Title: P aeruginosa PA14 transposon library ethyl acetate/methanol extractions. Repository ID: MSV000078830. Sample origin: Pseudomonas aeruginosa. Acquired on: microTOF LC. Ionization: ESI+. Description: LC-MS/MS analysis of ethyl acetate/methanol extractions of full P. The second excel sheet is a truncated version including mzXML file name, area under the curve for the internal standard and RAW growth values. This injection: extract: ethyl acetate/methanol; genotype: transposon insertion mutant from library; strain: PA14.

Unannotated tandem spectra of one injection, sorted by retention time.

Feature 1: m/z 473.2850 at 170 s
|m/e|RelativeIntensity|
|:---|:---|
|70.0649|9|
|120.0797|6|
|155.0743|7|
|190.0340|6|
|217.1354|45|
|218.1406|13|
|226.1612|6|
|229.1573|100|
|230.1602|22|
|245.1344|10|
|302.1315|6|
|310.1804|10|
|331.0656|7|
|377.2349|8|

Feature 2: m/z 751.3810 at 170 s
|m/e|RelativeIntensity|
|:---|:---|
|136.0770|17|
|166.0847|14|
|169.1324|24|
|209.0951|12|
|233.1320|44|
|261.1254|27|
|263.1409|100|
|264.1433|26|
|326.1762|40|
|327.1784|15|
|360.1929|22|
|489.2362|58|
|490.2400|16|
|588.2939|21|

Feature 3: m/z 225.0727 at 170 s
|m/e|RelativeIntensity|
|:---|:---|
|86.0976|11|
|129.0527|9|
|130.0393|11|
|142.0573|7|
|152.0553|9|
|154.0442|10|
|179.0613|100|
|180.0641|15|
|181.0701|7|
|196.0824|11|
|197.0663|14|
|207.0618|91|
|208.0563|15|
|225.0708|8|

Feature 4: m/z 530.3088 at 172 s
|m/e|RelativeIntensity|
|:---|:---|
|120.0835|13|
|127.0887|23|
|155.0840|36|
|183.1509|6|
|217.1367|10|
|229.1576|100|
|230.1618|12|
|245.1309|4|
|284.1419|11|
|286.1775|10|
|302.1481|8|
|383.2305|15|

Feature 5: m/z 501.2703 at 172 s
|m/e|RelativeIntensity|
|:---|:---|
|86.0976|16|
|136.0766|18|
|155.0829|36|
|183.1490|33|
|184.0711|14|
|213.0912|36|
|217.1369|28|
|229.0992|34|
|230.1140|100|
|233.1327|32|
|261.1254|18|
|337.2280|38|
|390.1797|13|
|399.2037|19|

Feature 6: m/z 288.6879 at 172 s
|m/e|RelativeIntensity|
|:---|:---|
|70.0673|10|
|83.0615|10|
|86.0999|8|
|95.0601|9|
|110.0734|79|
|116.0732|28|
|161.1084|9|
|178.1342|100|
|179.1470|12|
|188.1251|8|
|206.1262|10|
|223.1565|80|
|224.1605|7|
|251.1505|39|

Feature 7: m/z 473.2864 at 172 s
|m/e|RelativeIntensity|
|:---|:---|
|70.0634|10|
|71.0748|5|
|120.0840|13|
|183.1439|6|
|202.1168|5|
|217.1361|36|
|218.1415|6|
|219.0202|4|
|227.1112|5|
|229.1551|100|
|230.1594|17|
|245.1258|9|
|247.0513|7|
|263.1368|5|

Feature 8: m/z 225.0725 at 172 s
|m/e|RelativeIntensity|
|:---|:---|
|115.0328|6|
|128.0627|6|
|130.0393|9|
|132.0823|6|
|153.0570|6|
|154.0680|5|
|171.0542|6|
|179.0634|100|
|180.0637|10|
|181.0719|6|
|197.0719|12|
|207.0576|73|
|208.0679|8|
|210.0123|5|

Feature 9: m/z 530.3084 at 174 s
|m/e|RelativeIntensity|
|:---|:---|
|70.0654|5|
|120.0826|6|
|127.0890|29|
|155.0833|37|
|229.1570|100|
|230.1583|12|
|274.1582|4|
|284.1426|8|
|302.1523|4|

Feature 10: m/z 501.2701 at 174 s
|m/e|RelativeIntensity|
|:---|:---|
|127.0853|16|
|136.0782|21|
|155.0821|38|
|183.1485|36|
|213.0880|59|
|217.1352|22|
|230.1171|100|
|233.1302|31|
|240.1732|23|
|245.1246|21|
|252.1339|18|
|261.1241|22|
|301.1955|22|
|337.2223|38|

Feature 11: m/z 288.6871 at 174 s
|m/e|RelativeIntensity|
|:---|:---|
|70.0658|20|
|83.0606|27|
|86.0965|17|
|94.0498|7|
|110.0712|100|
|117.0757|12|
|138.0660|8|
|151.0897|7|
|178.1367|79|
|179.1351|9|
|206.1296|20|
|223.1567|93|
|224.1582|13|
|251.1509|39|

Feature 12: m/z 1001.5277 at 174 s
|m/e|RelativeIntensity|
|:---|:---|
|183.1523|32|
|230.1150|76|
|233.1292|27|
|252.1356|24|
|261.1256|44|
|337.2249|100|
|338.2228|20|
|365.2219|58|
|366.2235|18|
|512.2925|15|
|562.2733|15|
|594.3259|75|
|595.3262|40|
|1001.5164|35|

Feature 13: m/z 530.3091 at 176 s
|m/e|RelativeIntensity|
|:---|:---|
|70.0664|4|
|120.0826|5|
|127.0886|17|
|155.0832|34|
|183.1493|4|
|229.1581|100|
|230.1594|11|
|284.1411|9|
|302.1524|6|

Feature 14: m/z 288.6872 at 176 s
|m/e|RelativeIntensity|
|:---|:---|
|70.0649|16|
|86.0976|9|
|95.0600|12|
|110.0739|100|
|111.0769|12|
|116.0723|18|
|178.0323|7|
|178.1333|51|
|179.1388|19|
|205.1454|7|
|206.1257|10|
|207.1495|8|
|223.1575|79|
|251.1513|27|

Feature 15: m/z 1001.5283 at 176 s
|m/e|RelativeIntensity|
|:---|:---|
|183.1514|32|
|229.1541|21|
|230.1172|70|
|245.1329|35|
|252.1313|22|
|261.1262|50|
|337.2244|100|
|338.2244|29|
|365.2209|91|
|366.2278|18|
|408.1963|27|
|484.2907|24|
|594.3298|67|
|745.4272|30|

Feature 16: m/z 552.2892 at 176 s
|m/e|RelativeIntensity|
|:---|:---|
|70.0629|23|
|183.1512|25|
|184.1046|12|
|211.1483|14|
|223.1520|16|
|229.1540|100|
|230.1468|21|
|284.0745|12|
|296.1382|25|
|342.1390|13|
|410.6853|14|
|439.1945|54|
|449.2403|12|
|552.2816|66|

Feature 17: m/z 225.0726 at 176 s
|m/e|RelativeIntensity|
|:---|:---|
|143.0465|5|
|152.0572|5|
|153.0401|4|
|170.0610|10|
|171.0625|7|
|178.0599|5|
|179.0622|100|
|180.0628|26|
|181.0714|9|
|197.0711|10|
|207.0568|88|
|208.0568|11|
|225.0704|4|

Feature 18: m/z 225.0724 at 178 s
|m/e|RelativeIntensity|
|:---|:---|
|152.0528|22|
|153.0493|5|
|171.0459|6|
|178.0345|8|
|179.0610|100|
|180.0582|12|
|181.0799|5|
|193.0045|4|
|197.0744|6|
|207.0583|100|
|208.0603|10|
|225.0699|8|

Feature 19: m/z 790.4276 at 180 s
|m/e|RelativeIntensity|
|:---|:---|
|120.0814|9|
|155.0813|21|
|217.1365|7|
|229.1550|72|
|230.1593|13|
|233.1326|15|
|261.1248|26|
|286.1740|27|
|366.2209|7|
|383.2313|100|
|384.2309|17|
|408.1876|14|
|530.2878|21|
|790.4197|42|

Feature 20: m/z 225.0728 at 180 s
|m/e|RelativeIntensity|
|:---|:---|
|129.0452|11|
|152.0557|17|
|153.0509|12|
|154.0518|7|
|170.0635|5|
|178.0596|6|
|179.0608|100|
|180.0626|36|
|181.0765|6|
|191.0102|5|
|207.0573|50|
|208.0583|25|
|210.0580|6|
|225.0694|10|

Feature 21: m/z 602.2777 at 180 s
|m/e|RelativeIntensity|
|:---|:---|
|70.0677|19|
|116.0749|24|
|147.0685|10|
|155.0819|10|
|215.0884|22|
|217.1356|100|
|230.1174|17|
|243.0867|15|
|245.1265|56|
|246.1427|10|
|260.1194|9|
|263.1472|10|
|340.1358|36|
|360.1945|42|

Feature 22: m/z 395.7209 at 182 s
|m/e|RelativeIntensity|
|:---|:---|
|70.0669|53|
|120.0811|31|
|136.0793|78|
|137.0795|23|
|155.0830|63|
|217.1324|79|
|218.1354|30|
|233.1254|54|
|245.1281|100|
|261.1255|28|
|286.1770|24|
|290.1493|22|
|291.1537|22|
|318.1490|22|

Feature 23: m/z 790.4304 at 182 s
|m/e|RelativeIntensity|
|:---|:---|
|120.0824|8|
|136.0751|11|
|155.0831|7|
|229.1570|61|
|230.1572|17|
|233.1302|22|
|245.1308|8|
|261.1268|20|
|286.1752|32|
|383.2279|100|
|384.2330|19|
|408.1885|15|
|530.2949|11|
|531.2956|9|

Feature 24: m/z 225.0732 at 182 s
|m/e|RelativeIntensity|
|:---|:---|
|125.0438|4|
|152.0520|14|
|153.0452|6|
|172.0555|6|
|179.0604|100|
|180.0697|10|
|197.0786|5|
|207.0549|38|
|208.0602|7|
|209.0983|4|

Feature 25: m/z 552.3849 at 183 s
|m/e|RelativeIntensity|
|:---|:---|
|70.0681|8|
|183.1510|32|
|211.1481|38|
|212.1884|6|
|229.1574|100|
|230.1593|10|
|246.1269|6|
|255.1677|7|
|290.0129|7|
|322.1839|12|
|324.2311|22|
|439.2982|12|
|477.6801|6|
|540.6722|7|

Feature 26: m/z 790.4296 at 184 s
|m/e|RelativeIntensity|
|:---|:---|
|120.0836|9|
|136.0772|8|
|155.0808|14|
|217.1325|9|
|229.1556|65|
|233.1289|19|
|245.1297|10|
|261.1234|22|
|270.1448|11|
|286.1758|31|
|287.1848|7|
|383.2289|100|
|384.2319|23|
|530.2898|17|

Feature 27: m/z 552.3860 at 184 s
|m/e|RelativeIntensity|
|:---|:---|
|86.0993|4|
|183.1507|34|
|211.1467|37|
|212.1458|9|
|229.1554|100|
|230.1590|13|
|306.2159|5|
|324.2299|8|
|342.2395|8|

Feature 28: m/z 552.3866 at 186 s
|m/e|RelativeIntensity|
|:---|:---|
|183.1512|23|
|211.1451|43|
|229.1566|100|
|230.1594|10|
|296.2328|5|
|324.2266|9|
|342.2397|5|
|439.2978|5|

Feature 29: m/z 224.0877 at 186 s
|m/e|RelativeIntensity|
|:---|:---|
|129.0450|4|
|152.0505|6|
|153.0438|8|
|154.0516|5|
|179.0615|100|
|180.0644|18|
|181.0741|10|
|197.0693|6|
|207.0583|32|
|208.0552|8|
|224.0845|7|

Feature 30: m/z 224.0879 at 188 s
|m/e|RelativeIntensity|
|:---|:---|
|152.0485|15|
|153.0497|5|
|179.0623|100|
|180.0642|25|
|181.0750|5|
|197.0741|5|
|207.0581|37|
|208.0623|11|
|224.0840|10|

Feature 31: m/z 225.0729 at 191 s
|m/e|RelativeIntensity|
|:---|:---|
|152.0492|9|
|171.0631|5|
|178.0362|7|
|179.0622|100|
|180.0655|15|
|207.0579|61|
|208.0594|9|

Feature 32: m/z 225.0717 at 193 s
|m/e|RelativeIntensity|
|:---|:---|
|120.0412|5|
|150.0391|9|
|152.0573|5|
|178.0341|12|
|179.0635|100|
|180.0624|13|
|181.0744|10|
|207.0555|53|
|208.0582|16|
|225.0694|6|

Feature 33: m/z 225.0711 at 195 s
|m/e|RelativeIntensity|
|:---|:---|
|129.0669|4|
|137.1099|4|
|152.0453|9|
|153.0510|8|
|170.0614|6|
|178.0358|6|
|179.0616|100|
|180.0635|31|
|197.0768|7|
|207.0563|39|

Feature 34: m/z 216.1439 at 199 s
|m/e|RelativeIntensity|
|:---|:---|
|130.0603|34|
|131.0653|12|
|158.0600|11|
|159.0692|100|
|160.0736|26|
|172.0800|48|
|185.0751|15|

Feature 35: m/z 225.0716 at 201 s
|m/e|RelativeIntensity|
|:---|:---|
|102.0307|5|
|152.0486|15|
|153.0468|4|
|170.0646|6|
|179.0601|100|
|180.0644|16|
|181.0713|6|
|197.0702|6|
|207.0559|48|
|208.0605|11|

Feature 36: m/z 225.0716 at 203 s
|m/e|RelativeIntensity|
|:---|:---|
|152.0485|8|
|179.0621|100|
|180.0634|17|
|207.0565|46|
|208.0566|7|

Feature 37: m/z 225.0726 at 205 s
|m/e|RelativeIntensity|
|:---|:---|
|152.0512|11|
|153.0477|7|
|179.0617|100|
|180.0627|17|
|197.0722|5|
|207.0566|43|
|208.0600|7|

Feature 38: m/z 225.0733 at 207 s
|m/e|RelativeIntensity|
|:---|:---|
|152.0508|10|
|179.0627|100|
|180.0637|16|
|197.0720|4|
|207.0571|38|
|208.0602|7|
|225.0698|5|

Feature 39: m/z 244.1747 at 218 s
|m/e|RelativeIntensity|
|:---|:---|
|130.0680|4|
|147.0620|7|
|158.0565|4|
|159.0705|30|
|160.0742|18|
|172.0771|11|
|175.0685|5|
|177.0404|3|
|184.0777|12|
|185.0845|6|
|186.0613|10|
|188.0706|7|
|242.1523|15|
|244.1718|100|

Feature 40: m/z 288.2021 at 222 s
|m/e|RelativeIntensity|
|:---|:---|
|130.0679|11|
|146.0652|13|
|157.0883|12|
|159.0689|37|
|160.0779|15|
|161.0674|12|
|172.0750|38|
|174.0930|13|
|184.0748|13|
|270.1856|100|
|271.1964|15|
|272.1693|11|
|286.1760|33|
|288.2003|12|

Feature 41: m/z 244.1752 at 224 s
|m/e|RelativeIntensity|
|:---|:---|
|130.0652|3|
|146.0576|2|
|155.8368|2|
|159.0698|34|
|160.0741|9|
|169.0901|4|
|170.0549|2|
|172.0787|12|
|174.0812|2|
|175.0771|3|
|184.0774|8|
|185.0812|5|
|242.1581|4|
|244.1712|100|

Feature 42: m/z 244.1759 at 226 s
|m/e|RelativeIntensity|
|:---|:---|
|84.0458|5|
|115.0598|6|
|130.0607|6|
|133.0505|6|
|159.0710|100|
|160.0739|17|
|167.0759|6|
|168.0871|8|
|172.0779|50|
|173.0814|16|
|184.0747|39|
|185.0833|20|
|186.0624|10|
|242.1566|22|

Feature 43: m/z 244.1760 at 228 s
|m/e|RelativeIntensity|
|:---|:---|
|120.0807|3|
|130.0693|3|
|147.0786|3|
|159.0702|45|
|160.0743|21|
|168.0796|4|
|172.0802|14|
|173.0872|4|
|175.0617|7|
|184.0815|15|
|185.0840|8|
|214.2076|3|
|242.1587|8|
|244.1734|100|

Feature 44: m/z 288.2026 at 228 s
|m/e|RelativeIntensity|
|:---|:---|
|159.0693|20|
|161.0757|16|
|166.9196|10|
|172.0764|17|
|175.0701|20|
|183.0698|14|
|184.0773|17|
|185.0863|14|
|186.0802|11|
|198.0900|10|
|270.1888|100|
|271.1873|14|
|286.1802|28|
|288.2002|39|

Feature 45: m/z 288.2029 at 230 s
|m/e|RelativeIntensity|
|:---|:---|
|132.0818|4|
|159.0696|18|
|172.0777|11|
|173.0830|4|
|184.0748|5|
|198.0931|10|
|270.1867|100|
|271.1904|17|
|286.1825|6|

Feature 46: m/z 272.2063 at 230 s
|m/e|RelativeIntensity|
|:---|:---|
|147.0711|6|
|156.9765|6|
|159.0690|74|
|160.0770|10|
|168.0765|6|
|172.0754|18|
|173.0793|6|
|174.0425|6|
|184.0756|39|
|185.0806|23|
|186.0927|9|
|198.0950|7|
|270.1856|94|
|272.2033|100|

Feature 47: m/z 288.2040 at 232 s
|m/e|RelativeIntensity|
|:---|:---|
|156.0834|6|
|159.0703|17|
|172.0783|16|
|174.0588|6|
|175.0669|7|
|184.0765|10|
|185.0843|9|
|198.0915|16|
|200.1022|7|
|212.1135|6|
|270.1884|100|
|271.1908|30|
|272.2010|8|
|286.1793|38|

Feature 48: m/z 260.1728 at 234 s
|m/e|RelativeIntensity|
|:---|:---|
|146.0608|16|
|147.0692|31|
|158.0612|16|
|159.0692|100|
|160.0711|12|
|162.0570|25|
|172.0757|20|
|175.0647|99|
|176.0675|20|
|184.0777|10|
|186.0911|30|
|188.0727|31|
|198.0929|12|
|258.1516|10|

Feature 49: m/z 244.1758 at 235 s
|m/e|RelativeIntensity|
|:---|:---|
|145.0500|5|
|147.0681|4|
|158.0642|6|
|159.0692|100|
|160.0779|13|
|161.0712|6|
|167.0756|7|
|172.0761|22|
|175.0633|8|
|184.0783|44|
|185.0846|13|
|193.8566|4|
|242.1536|20|

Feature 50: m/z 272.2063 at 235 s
|m/e|RelativeIntensity|
|:---|:---|
|130.0677|10|
|159.0685|59|
|160.0707|11|
|162.0556|16|
|168.0839|9|
|172.0758|34|
|173.0778|21|
|175.0624|21|
|184.0778|85|
|185.0848|44|
|186.0902|18|
|188.0683|12|
|215.9924|9|
|270.1846|100|

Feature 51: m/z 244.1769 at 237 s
|m/e|RelativeIntensity|
|:---|:---|
|130.0693|4|
|159.0694|100|
|160.0710|10|
|172.0767|31|
|173.0830|7|
|184.0780|32|
|185.0846|20|
|186.0851|10|
|242.1561|18|

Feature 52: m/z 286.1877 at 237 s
|m/e|RelativeIntensity|
|:---|:---|
|146.0818|22|
|159.0687|72|
|162.0583|31|
|172.0718|51|
|174.0506|21|
|175.0725|37|
|183.0689|58|
|184.0779|100|
|186.0843|61|
|188.0757|31|
|198.0976|42|
|199.0977|22|
|202.0786|21|
|212.1077|22|

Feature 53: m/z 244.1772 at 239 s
|m/e|RelativeIntensity|
|:---|:---|
|130.0680|5|
|159.0690|100|
|160.0734|16|
|172.0769|29|
|173.0822|11|
|184.0756|4|

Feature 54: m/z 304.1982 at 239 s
|m/e|RelativeIntensity|
|:---|:---|
|132.0574|5|
|158.0610|15|
|159.0690|30|
|160.0783|9|
|175.0638|11|
|176.0719|9|
|184.0796|11|
|186.0635|7|
|198.0954|25|
|212.1053|4|
|221.9626|4|
|284.1702|4|
|286.1833|100|
|287.1917|14|

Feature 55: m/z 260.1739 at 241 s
|m/e|RelativeIntensity|
|:---|:---|
|130.0673|8|
|144.0463|5|
|146.0612|9|
|147.0694|21|
|158.0612|13|
|159.0700|84|
|160.0728|8|
|162.0574|16|
|172.0774|21|
|173.0810|6|
|175.0642|100|
|176.0685|17|
|186.0909|29|
|188.0717|24|

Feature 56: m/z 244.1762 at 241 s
|m/e|RelativeIntensity|
|:---|:---|
|70.0680|12|
|118.0667|14|
|145.0502|7|
|147.1070|12|
|159.0680|100|
|160.0715|25|
|162.0558|9|
|172.0726|44|
|173.0769|7|
|185.0843|8|
|186.0580|28|
|189.0770|10|
|200.0875|7|
|223.1037|9|

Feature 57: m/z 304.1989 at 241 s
|m/e|RelativeIntensity|
|:---|:---|
|146.0624|8|
|158.0624|7|
|159.0668|24|
|172.0748|5|
|174.0593|7|
|175.0614|12|
|176.0748|16|
|184.0737|7|
|186.0676|7|
|188.0769|9|
|198.0909|11|
|284.2025|6|
|286.1807|100|
|287.1866|18|

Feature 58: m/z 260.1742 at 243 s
|m/e|RelativeIntensity|
|:---|:---|
|130.0674|6|
|144.0477|6|
|146.0621|10|
|147.0688|10|
|158.0608|12|
|159.0699|100|
|160.0712|14|
|162.0560|24|
|172.0778|26|
|175.0650|57|
|176.0690|12|
|186.0928|41|
|187.0941|6|
|188.0725|15|

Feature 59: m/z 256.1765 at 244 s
|m/e|RelativeIntensity|
|:---|:---|
|146.0603|26|
|159.0698|100|
|162.0518|28|
|173.0853|20|
|174.0452|15|
|175.0661|79|
|176.0690|23|
|184.0803|34|
|185.0843|39|
|186.0654|52|
|188.0654|19|
|189.0682|16|
|200.0728|28|
|202.0889|37|

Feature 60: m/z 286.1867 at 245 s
|m/e|RelativeIntensity|
|:---|:---|
|146.0607|38|
|159.0724|76|
|160.0740|30|
|162.0598|36|
|172.0772|47|
|175.0648|100|
|176.0684|46|
|183.0729|29|
|184.0818|65|
|185.0831|56|
|188.0804|38|
|198.0940|90|
|200.1186|43|
|201.0725|27|

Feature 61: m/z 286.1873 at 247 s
|m/e|RelativeIntensity|
|:---|:---|
|146.0588|41|
|158.0565|32|
|159.0711|100|
|162.0577|38|
|172.0766|52|
|173.0833|26|
|174.0555|44|
|175.0679|54|
|176.0690|28|
|184.0787|87|
|186.0882|48|
|188.0736|69|
|198.0903|59|
|270.1754|28|

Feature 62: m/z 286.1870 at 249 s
|m/e|RelativeIntensity|
|:---|:---|
|146.0612|38|
|158.0604|76|
|159.0681|94|
|162.0598|30|
|172.0746|36|
|175.0636|100|
|183.0732|35|
|184.0745|88|
|186.0832|49|
|198.0938|82|
|200.0704|38|
|202.0883|26|
|226.1277|27|
|270.1820|31|

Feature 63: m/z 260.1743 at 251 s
|m/e|RelativeIntensity|
|:---|:---|
|146.0614|15|
|147.0695|24|
|175.0654|100|
|176.0686|15|
|188.0723|26|
|189.0772|6|

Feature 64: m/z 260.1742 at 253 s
|m/e|RelativeIntensity|
|:---|:---|
|146.0623|16|
|147.0691|29|
|175.0648|100|
|176.0687|18|
|188.0725|23|
|189.0788|5|

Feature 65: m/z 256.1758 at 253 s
|m/e|RelativeIntensity|
|:---|:---|
|104.0494|8|
|146.0569|29|
|159.0674|43|
|172.0782|39|
|173.0901|9|
|175.0633|100|
|176.0663|11|
|184.0736|29|
|185.0830|17|
|186.0559|60|
|188.0742|22|
|200.0685|14|
|201.0833|8|
|230.1170|7|

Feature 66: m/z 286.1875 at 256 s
|m/e|RelativeIntensity|
|:---|:---|
|146.0612|29|
|158.0611|31|
|159.0704|81|
|162.0561|27|
|172.0751|53|
|174.0587|29|
|175.0642|72|
|183.0696|56|
|184.0791|81|
|185.0831|29|
|188.0717|45|
|198.0910|100|
|226.1234|29|
|284.2017|33|

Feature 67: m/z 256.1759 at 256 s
|m/e|RelativeIntensity|
|:---|:---|
|159.0685|100|
|168.0824|11|
|169.0920|9|
|172.0756|65|
|173.0821|11|
|174.0535|9|
|175.0600|44|
|184.0747|30|
|185.0887|26|
|186.0585|69|
|187.0578|9|
|188.0789|10|
|189.0717|9|
|202.0906|16|

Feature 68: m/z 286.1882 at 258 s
|m/e|RelativeIntensity|
|:---|:---|
|146.0611|30|
|158.0621|32|
|159.0672|96|
|160.0762|24|
|162.0573|32|
|172.0779|57|
|175.0619|57|
|183.0734|21|
|184.0759|78|
|185.0803|40|
|198.0926|100|
|199.0993|23|
|212.1071|24|
|226.1237|25|

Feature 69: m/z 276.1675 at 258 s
|m/e|RelativeIntensity|
|:---|:---|
|146.0604|7|
|147.0674|10|
|159.0694|30|
|160.0718|7|
|162.0527|6|
|175.0642|89|
|176.0693|9|
|186.0966|6|
|188.0726|21|
|189.0742|8|
|202.0889|11|
|203.0876|7|
|273.2078|12|
|274.1823|100|

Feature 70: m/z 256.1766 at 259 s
|m/e|RelativeIntensity|
|:---|:---|
|146.0580|15|
|159.0673|5|
|174.0551|5|
|175.0625|27|
|176.0698|4|
|185.0827|6|
|186.0556|100|
|188.0716|18|
|189.0824|6|
|200.0665|11|
|201.0776|5|
|202.0858|9|

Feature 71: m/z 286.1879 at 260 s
|m/e|RelativeIntensity|
|:---|:---|
|158.0626|25|
|159.0692|81|
|162.0571|49|
|172.0778|47|
|175.0656|35|
|183.0676|43|
|184.0775|70|
|185.0827|35|
|186.0831|18|
|188.0724|38|
|198.0918|100|
|212.1098|21|
|240.1375|19|
|284.2011|24|

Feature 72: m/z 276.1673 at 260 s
|m/e|RelativeIntensity|
|:---|:---|
|146.0613|5|
|147.0683|11|
|159.0670|19|
|160.0717|8|
|162.0553|6|
|175.0640|62|
|176.0642|7|
|188.0732|14|
|189.0779|6|
|191.0568|6|
|202.0879|5|
|203.0942|5|
|273.2029|15|
|274.1840|100|

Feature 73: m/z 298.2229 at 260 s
|m/e|RelativeIntensity|
|:---|:---|
|132.0451|8|
|145.0578|8|
|159.0687|100|
|160.0658|8|
|172.0794|39|
|186.1001|9|
|194.0875|12|
|195.0210|12|
|198.0899|19|
|200.1094|10|
|210.0946|9|
|228.1103|10|
|265.0349|13|
|296.1960|22|

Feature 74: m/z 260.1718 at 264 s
|m/e|RelativeIntensity|
|:---|:---|
|146.0605|14|
|147.0700|32|
|159.0673|4|
|174.0598|7|
|175.0641|100|
|176.0680|19|
|186.0558|37|
|187.0610|6|
|188.0701|26|
|189.0763|6|
|200.0705|5|
|201.0771|5|
|202.0856|5|
|258.1538|14|

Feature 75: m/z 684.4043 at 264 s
|m/e|RelativeIntensity|
|:---|:---|
|270.1866|100|
|271.1892|34|
|272.2029|56|
|273.2073|8|

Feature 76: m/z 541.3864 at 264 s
|m/e|RelativeIntensity|
|:---|:---|
|270.1859|100|
|271.1884|17|
|272.2008|89|
|273.2070|20|

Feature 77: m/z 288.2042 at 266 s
|m/e|RelativeIntensity|
|:---|:---|
|158.0610|19|
|159.0701|100|
|160.0736|12|
|162.0551|35|
|172.0775|35|
|173.0830|11|
|175.0655|38|
|183.0686|12|
|184.0778|39|
|185.0818|9|
|186.0887|36|
|188.0718|12|
|198.0928|34|
|286.1822|68|

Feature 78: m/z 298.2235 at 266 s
|m/e|RelativeIntensity|
|:---|:---|
|107.0484|17|
|119.0733|18|
|158.0583|55|
|159.0721|97|
|160.0770|41|
|172.0757|100|
|173.0780|47|
|175.0673|30|
|184.0839|34|
|186.0848|34|
|199.0718|17|
|212.1139|18|
|254.1610|17|
|296.2020|22|

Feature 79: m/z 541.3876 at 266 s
|m/e|RelativeIntensity|
|:---|:---|
|186.0919|4|
|209.1078|6|
|213.1269|5|
|246.1271|4|
|270.1882|100|
|271.1878|20|
|272.2011|67|
|273.2076|11|
|467.4417|5|

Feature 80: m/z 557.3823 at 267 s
|m/e|RelativeIntensity|
|:---|:---|
|159.0679|6|
|185.0847|5|
|211.1496|7|
|249.1461|5|
|270.1897|100|
|271.1886|25|
|272.2035|67|
|273.2070|14|
|284.1990|14|
|286.1805|68|
|287.1902|14|
|288.1953|42|
|289.2033|19|
|290.0783|6|

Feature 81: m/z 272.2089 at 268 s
|m/e|RelativeIntensity|
|:---|:---|
|158.0606|4|
|159.0701|94|
|160.0733|14|
|168.0821|10|
|172.0771|54|
|173.0820|13|
|175.0625|15|
|184.0776|75|
|185.0838|43|
|186.0886|13|
|198.0924|8|
|270.1873|100|

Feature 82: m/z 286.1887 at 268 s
|m/e|RelativeIntensity|
|:---|:---|
|158.0608|15|
|159.0696|100|
|162.0562|30|
|172.0767|29|
|175.0649|29|
|183.0700|20|
|184.0770|40|
|185.0842|19|
|186.0870|33|
|188.0702|12|
|198.0922|57|
|199.0974|12|
|212.1094|10|
|284.1977|9|

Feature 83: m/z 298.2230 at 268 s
|m/e|RelativeIntensity|
|:---|:---|
|145.0504|9|
|159.0706|100|
|160.0749|21|
|161.0757|8|
|162.0560|10|
|168.0744|8|
|172.0770|52|
|174.0887|9|
|183.0655|9|
|185.0846|9|
|188.0794|8|
|198.0985|12|
|240.1443|8|
|296.2068|21|

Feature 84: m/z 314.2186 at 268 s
|m/e|RelativeIntensity|
|:---|:---|
|143.0996|40|
|158.0646|54|
|159.0728|97|
|160.0727|26|
|162.0560|55|
|172.0760|100|
|183.0697|25|
|188.0707|25|
|199.0923|33|
|200.0737|25|
|210.1058|29|
|212.1045|63|
|223.1230|32|
|296.2130|32|

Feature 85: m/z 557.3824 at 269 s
|m/e|RelativeIntensity|
|:---|:---|
|160.0742|6|
|162.0560|6|
|173.0771|6|
|195.0837|6|
|198.0863|6|
|203.1053|6|
|212.1138|9|
|270.1853|61|
|271.1898|14|
|272.1992|68|
|286.1810|100|
|287.1899|14|
|288.1954|61|
|290.1781|6|

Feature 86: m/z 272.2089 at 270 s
|m/e|RelativeIntensity|
|:---|:---|
|159.0698|81|
|160.0735|14|
|168.0820|13|
|172.0775|42|
|173.0828|13|
|175.0649|8|
|184.0773|72|
|185.0834|38|
|186.0900|17|
|198.0926|6|
|270.1879|100|

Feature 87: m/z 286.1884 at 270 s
|m/e|RelativeIntensity|
|:---|:---|
|146.0636|11|
|158.0610|17|
|159.0689|100|
|160.0751|12|
|162.0560|27|
|172.0774|37|
|175.0636|43|
|183.0695|15|
|184.0760|46|
|185.0818|23|
|188.0720|17|
|198.0930|69|
|199.1011|12|
|284.2006|12|

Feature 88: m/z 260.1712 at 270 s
|m/e|RelativeIntensity|
|:---|:---|
|107.0483|7|
|130.0680|7|
|136.1042|9|
|146.0608|35|
|147.0671|48|
|175.0639|100|
|175.1375|8|
|176.0738|17|
|186.0517|18|
|187.0580|7|
|188.0722|57|
|189.0807|12|
|202.0891|9|
|258.1494|18|

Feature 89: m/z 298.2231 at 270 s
|m/e|RelativeIntensity|
|:---|:---|
|159.0666|41|
|160.0717|6|
|172.0748|45|
|173.0841|17|
|174.0847|5|
|184.0753|12|
|185.0793|6|
|186.0905|5|
|198.0870|7|
|199.0935|8|
|210.0879|8|
|212.1044|6|
|296.1992|10|
|298.2200|100|

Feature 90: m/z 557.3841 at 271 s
|m/e|RelativeIntensity|
|:---|:---|
|159.0758|4|
|162.0559|4|
|226.1224|8|
|228.1299|6|
|270.1862|100|
|271.1853|27|
|272.2051|56|
|273.2059|5|
|274.1712|5|
|286.1844|47|
|288.1967|33|
|289.2035|5|
|385.2578|4|
|411.0074|5|

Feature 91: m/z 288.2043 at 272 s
|m/e|RelativeIntensity|
|:---|:---|
|146.0621|13|
|147.0723|10|
|158.0618|13|
|159.0699|100|
|160.0733|14|
|162.0571|33|
|172.0764|32|
|175.0654|53|
|176.0677|12|
|184.0757|15|
|186.0843|34|
|188.0692|11|
|198.0940|18|
|286.1819|40|
